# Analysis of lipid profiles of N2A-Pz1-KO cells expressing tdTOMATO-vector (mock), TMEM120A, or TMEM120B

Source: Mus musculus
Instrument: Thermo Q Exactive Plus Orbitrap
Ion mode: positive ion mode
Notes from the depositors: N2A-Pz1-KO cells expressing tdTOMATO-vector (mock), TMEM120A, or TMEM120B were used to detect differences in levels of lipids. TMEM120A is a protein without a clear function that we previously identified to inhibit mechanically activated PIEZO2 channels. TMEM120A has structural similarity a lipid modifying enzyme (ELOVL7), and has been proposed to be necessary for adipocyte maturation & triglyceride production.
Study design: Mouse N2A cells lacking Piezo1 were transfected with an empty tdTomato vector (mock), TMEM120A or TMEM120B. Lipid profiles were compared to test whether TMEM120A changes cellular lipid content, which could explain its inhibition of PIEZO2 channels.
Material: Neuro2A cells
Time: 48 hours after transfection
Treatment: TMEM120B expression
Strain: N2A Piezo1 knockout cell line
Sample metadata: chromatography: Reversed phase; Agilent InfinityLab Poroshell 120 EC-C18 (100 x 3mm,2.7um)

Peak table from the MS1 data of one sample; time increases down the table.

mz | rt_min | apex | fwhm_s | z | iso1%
726.661 | 15.66 | 9.7e4 | 11 | - | -
690.581 | 15.67 | 2.8e5 | 10 | 1 | 54
828.649 | 15.68 | 6.1e5 | 11 | 1 | 61
708.685 | 15.68 | 1.5e5 | 10 | - | -
854.701 | 15.68 | 8.9e4 | 9 | - | -
854.743 | 15.68 | 6.5e5 | 10 | 1 | 54
581.550 | 15.68 | 2.7e5 | 11 | - | -
603.532 | 15.68 | 2.2e5 | 13 | - | -
591.946 | 15.68 | 2.0e5 | 460 | - | -
868.719 | 15.68 | 1.8e5 | 10 | - | -
624.592 | 15.69 | 6.5e5 | 11 | 1 | 44
826.748 | 15.69 | 1.9e5 | 16 | 1 | 64
712.680 | 15.69 | 1.5e5 | 13 | 1 | 57
738.696 | 15.69 | 9.8e4 | 12 | - | -
938.837 | 15.70 | 1.1e5 | 11 | - | -
608.670 | 15.70 | 8.8e4 | 15 | - | -
752.675 | 15.71 | 1.8e5 | 12 | 1 | 49
882.768 | 15.71 | 1.3e5 | 12 | - | -
964.853 | 15.71 | 1.2e5 | 11 | 1 | 70
856.750 | 15.71 | 1.1e5 | 9 | - | -
950.837 | 15.72 | 1.5e5 | 10 | 1 | 77
924.822 | 15.72 | 1.2e5 | 11 | - | -
520.508 | 15.73 | 2.4e5 | 11 | 1 | 40
580.566 | 15.74 | 1.5e5 | 10 | 1 | 42
885.715 | 15.74 | 1.1e5 | 10 | 1 | 47
560.561 | 15.74 | 9.5e4 | 9 | - | -
738.618 | 15.74 | 1.5e5 | 9 | 1 | 63
790.691 | 15.74 | 1.4e5 | 13 | 1 | 46
914.793 | 15.74 | 1.2e5 | 15 | 1 | 58
855.782 | 15.74 | 1.1e5 | 17 | - | -
426.466 | 15.74 | 1.0e5 | 10 | - | -
896.826 | 15.75 | 2.5e5 | 10 | 1 | 68
542.550 | 15.75 | 2.5e5 | 10 | - | -
762.586 | 15.75 | 2.0e5 | 11 | 1 | 33
931.791 | 15.75 | 1.4e5 | 17 | 1 | 42
650.608 | 15.75 | 1.0e5 | 11 | 1 | 47
906.775 | 15.76 | 2.2e5 | 11 | - | -
978.785 | 15.76 | 1.3e5 | 17 | 1 | 60
536.540 | 15.76 | 1.2e5 | 11 | - | -
957.806 | 15.77 | 8.2e5 | 19 | 1 | 30
